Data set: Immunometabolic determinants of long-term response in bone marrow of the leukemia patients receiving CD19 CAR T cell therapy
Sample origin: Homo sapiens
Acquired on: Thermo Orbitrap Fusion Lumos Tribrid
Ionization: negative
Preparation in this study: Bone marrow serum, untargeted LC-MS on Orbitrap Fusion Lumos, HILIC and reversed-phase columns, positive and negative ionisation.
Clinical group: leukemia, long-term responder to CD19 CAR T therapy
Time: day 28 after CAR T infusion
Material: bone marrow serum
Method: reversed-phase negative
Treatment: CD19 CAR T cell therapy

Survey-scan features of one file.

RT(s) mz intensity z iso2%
686 427.0027 9.7e5 - -
686 387.0071 9.6e5 - -
686 511.0401 9.6e5 - -
686 491.0157 9.4e5 - -
686 459.0094 9.3e5 - -
686 333.0171 9.0e5 - -
686 409.0119 8.9e5 - -
686 393.0173 8.9e5 - -
686 407.0142 8.3e5 - -
686 477.0375 8.2e5 - -
686 365.0232 7.5e5 - -
686 273.0979 7.4e5 - -
686 142.9290 7.1e5 - -
686 609.0388 6.6e5 - -
686 581.0448 6.5e5 - -
686 411.0270 6.3e5 - -
686 228.9901 6.1e5 - -
686 498.2898 5.9e5 - -
686 541.0507 5.8e5 - -
686 537.0384 5.8e5 - -
686 459.0473 5.7e5 - -
686 130.9290 5.7e5 - -
686 603.0483 5.4e5 - -
686 523.0404 5.3e5 - -
686 389.0227 5.2e5 - -
686 255.0260 5.2e5 - -
686 102.9320 5.2e5 - -
686 659.0360 5.1e5 - -
686 212.9978 5.0e5 - -
686 189.0404 5.0e5 - -
686 455.0342 5.0e5 - -
686 623.0169 5.0e5 - -
686 521.0438 4.9e5 - -
686 229.1081 4.9e5 - -
686 655.0235 4.8e5 - -
686 441.0368 4.8e5 - -
686 550.9959 4.8e5 - -
686 551.0156 4.4e5 - -
686 160.9355 4.3e5 - -
686 413.0245 1.1e6 - -
